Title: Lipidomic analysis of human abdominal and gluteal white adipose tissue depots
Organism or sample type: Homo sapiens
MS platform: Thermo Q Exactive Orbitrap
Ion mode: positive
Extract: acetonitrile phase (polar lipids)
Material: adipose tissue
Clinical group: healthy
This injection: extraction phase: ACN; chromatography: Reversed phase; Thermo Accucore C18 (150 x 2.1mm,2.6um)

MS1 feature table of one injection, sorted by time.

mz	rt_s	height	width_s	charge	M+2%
838.8399	1533	1.7e5	559	-	-
906.7757	1533	5.8e4	88	-	-
674.7759	1533	5.0e4	61	-	-
315.1790	1533	4.9e4	35	-	-
347.3160	1533	4.4e4	27	-	-
391.3419	1535	6.5e4	164	-	-
260.9495	1535	6.0e4	35	-	-
326.3424	1535	6.0e4	13	-	-
271.1158	1535	5.8e4	114	-	-
830.8085	1535	5.7e4	152	-	-
413.2386	1535	4.2e4	40	-	-
453.1669	1538	4.8e4	29	-	-
575.1262	1538	4.4e4	13	-	-
567.8936	1543	9.6e4	602	-	-
879.7470	1543	5.1e4	53	-	-
761.2219	1543	5.1e4	19	-	-
794.7242	1543	4.9e4	27	-	-
852.7312	1543	4.7e4	48	-	-
853.7302	1543	4.6e4	40	-	-
402.3584	1543	4.6e4	21	-	-
418.3497	1546	5.4e4	24	-	-
684.6143	1546	5.3e4	77	-	-
298.2462	1546	5.3e4	180	-	-
305.1730	1546	4.6e4	48	-	-
762.8214	1549	8.4e4	604	-	-
281.2119	1549	4.5e4	16	-	-
542.9291	1551	6.5e4	264	-	-
344.2993	1551	5.2e4	19	-	-
531.4093	1557	6.0e4	93	-	-
703.8684	1557	5.5e4	37	-	-
891.7860	1557	5.3e4	53	-	-
582.8635	1557	4.8e4	29	-	-
409.3731	1559	5.4e4	24	-	-
475.4156	1559	5.2e4	40	-	-
894.8111	1559	4.7e4	19	-	-
687.4446	1559	4.6e4	19	-	-
396.9082	1559	4.2e4	27	-	-
886.7683	1562	6.0e4	149	-	-
767.7855	1562	5.4e4	93	-	-
699.5975	1562	4.8e4	24	-	-
310.2390	1562	4.1e4	19	-	-
518.4334	1562	3.9e4	24	-	-
436.8593	1565	6.4e4	42	-	-
352.9846	1565	5.8e4	176	-	-
300.2176	1565	5.4e4	50	-	-
399.3478	1565	4.6e4	24	-	-
820.7792	1570	6.1e4	119	-	-
625.8513	1570	5.0e4	42	-	-
338.3424	1570	4.8e4	24	-	-
325.2376	1572	5.3e4	45	-	-
974.8146	1572	4.9e4	29	-	-
635.8809	1575	6.7e4	288	-	-
774.2746	1575	6.3e4	172	-	-
701.7947	1575	4.9e4	27	-	-
402.3585	1578	5.9e4	35	-	-
516.3917	1578	5.5e4	50	-	-
356.2892	1578	4.7e4	32	-	-
830.8091	1580	5.6e4	27	-	-
888.7664	1580	5.4e4	77	-	-
913.7880	1580	5.1e4	35	-	-
369.4294	1580	5.1e4	37	-	-
894.8121	1580	4.7e4	27	-	-
413.2386	1580	4.6e4	40	-	-
319.2253	1583	6.8e4	208	-	-
335.2566	1583	5.2e4	117	-	-
347.3164	1583	4.9e4	32	-	-
645.4989	1586	4.4e4	16	-	-
376.3067	1586	4.3e4	16	-	-
269.1370	1586	4.3e4	21	-	-
460.2936	1588	5.4e4	29	-	-
265.1420	1588	4.5e4	27	-	-
481.2853	1591	5.6e4	138	-	-
341.2688	1591	4.1e4	32	-	-
298.2026	1594	4.6e4	24	-	-
879.7474	1596	4.8e4	58	-	-
548.3475	1596	4.1e4	45	-	-
270.2797	1599	1.7e5	48	-	-
408.9176	1599	4.6e4	48	-	-
518.4339	1599	4.1e4	13	-	-
537.1677	1602	7.5e4	411	-	-
416.3745	1602	5.7e4	72	-	-
271.1158	1602	5.1e4	13	-	-
456.3181	1604	4.0e4	13	-	-
687.4435	1607	6.4e4	98	-	-
269.1750	1607	5.8e4	252	-	-
272.2227	1607	4.4e4	32	-	-
502.4114	1610	5.7e4	101	-	-
311.2951	1610	5.4e4	122	-	-
874.5169	1610	4.5e4	29	-	-
317.3057	1610	4.3e4	32	-	-
326.2332	1610	4.0e4	13	-	-
637.3066	1612	1.9e5	601	-	-
833.2428	1612	5.8e4	233	-	-
708.5144	1612	5.3e4	19	-	-
891.7853	1612	5.2e4	19	-	-
358.1511	1612	5.1e4	27	-	-
551.2195	1612	4.8e4	34	-	-
351.2529	1612	4.4e4	24	-	-
699.5975	1615	6.4e4	119	-	-
862.7517	1615	6.3e4	122	-	-
853.7303	1615	5.9e4	114	-	-
475.4157	1618	7.6e4	279	-	-
464.3750	1620	6.3e4	217	-	-
338.3424	1620	5.1e4	101	-	-
267.2324	1620	5.0e4	122	-	-
252.2043	1620	4.9e4	21	-	-
837.7376	1620	4.8e4	32	-	-
420.3198	1623	1.7e5	550	-	-
433.3323	1623	1.4e5	566	-	-
566.5714	1623	5.8e4	72	-	-
415.1066	1623	5.2e4	85	-	-
269.1373	1623	4.9e4	48	-	-
648.4638	1626	8.4e4	502	-	-
459.3032	1626	8.2e4	507	-	-
627.2376	1626	7.3e4	286	-	-
326.3425	1626	6.6e4	313	-	-
550.5115	1626	5.6e4	109	-	-
283.8403	1626	5.1e4	32	-	-
460.7840	1626	4.9e4	16	-	-
381.3411	1626	4.5e4	26	-	-
684.6139	1626	3.9e4	13	-	-
315.2537	1628	9.9e4	422	-	-
834.2416	1628	4.3e4	21	-	-
311.1273	1631	6.4e4	284	-	-
325.2006	1631	5.2e4	48	-	-
464.8953	1631	4.8e4	16	-	-
683.6032	1631	4.4e4	21	-	-
481.2851	1631	4.3e4	19	-	-
761.2222	1634	5.7e4	48	-	-
409.3729	1634	5.6e4	69	-	-
480.3697	1634	5.4e4	82	-	-
879.8215	1636	5.9e4	21	-	-
399.3478	1636	5.0e4	29	-	-
787.8431	1636	4.3e4	19	-	-
325.2377	1636	4.2e4	11	-	-
361.8566	1639	6.0e4	156	-	-
298.2024	1639	4.6e4	21	-	-
701.7947	1639	4.2e4	29	-	-
286.9588	1641	2.7e5	422	-	-
549.5084	1641	2.6e5	422	-	-
613.5611	1641	6.1e4	154	-	-
293.8692	1641	5.5e4	48	-	-
532.3859	1641	4.6e4	27	-	-
331.0028	1644	4.1e5	686	1	-
558.5107	1644	5.5e4	42	-	-
613.1847	1644	4.8e4	19	-	-
518.3703	1644	4.8e4	71	-	-
359.8595	1647	8.9e4	329	-	-
281.8432	1647	5.6e4	58	-	-
392.7962	1647	5.6e4	101	-	-
485.8058	1647	4.9e4	19	-	-
272.2227	1647	4.7e4	19	-	-
427.8475	1649	1.4e5	494	-	-
313.0978	1649	1.0e5	371	-	-
282.2798	1649	6.9e4	508	-	-
906.7757	1649	5.7e4	16	-	-
383.3164	1649	5.4e4	48	-	-
256.8213	1649	4.7e4	61	-	-
457.2767	1649	4.7e4	37	-	-
341.2688	1649	4.3e4	19	-	-
476.3306	1652	5.3e4	61	-	-
761.2223	1652	4.8e4	34	-	-
643.8360	1652	4.6e4	21	-	-
820.7400	1652	4.5e4	37	-	-
317.3055	1652	4.5e4	26	-	-
429.8444	1655	9.2e4	555	-	-
849.7744	1655	6.5e4	154	-	-
329.1599	1655	5.5e4	122	-	-
305.1729	1655	4.5e4	19	-	-
369.8886	1657	1.9e5	1097	-	-
880.7624	1657	6.7e4	207	-	-
334.8375	1657	6.1e4	66	-	-
417.8182	1657	5.6e4	98	-	-
264.8531	1657	5.5e4	87	-	-
266.8502	1657	5.5e4	146	-	-
794.7248	1657	5.2e4	87	-	-
454.8664	1657	5.2e4	82	-	-
363.1722	1660	6.0e4	212	-	-
528.7720	1660	5.3e4	61	-	-
559.5183	1660	4.9e4	34	-	-
684.6140	1660	4.8e4	26	-	-
277.1289	1663	1.6e5	1076	-	-
475.3107	1663	1.0e5	464	-	-
257.1905	1665	1.2e5	751	-	-
450.3587	1665	8.8e4	284	-	-
531.4091	1665	6.4e4	93	-	-
460.2932	1665	5.2e4	53	-	-
537.3961	1665	5.2e4	34	-	-
422.3272	1668	1.5e5	249	-	-
402.8253	1668	1.4e5	369	-	-
353.2307	1668	5.9e4	111	-	-
304.2490	1668	5.0e4	111	-	-
460.7843	1668	4.8e4	32	-	-
468.8161	1671	1.3e5	356	-	-
288.9559	1671	9.6e4	361	-	-
332.8405	1671	6.5e4	172	-	-
276.8790	1671	6.2e4	90	-	-
389.2693	1671	5.6e4	117	-	-
829.7273	1671	5.1e4	21	-	-
332.9999	1671	4.8e4	56	-	-
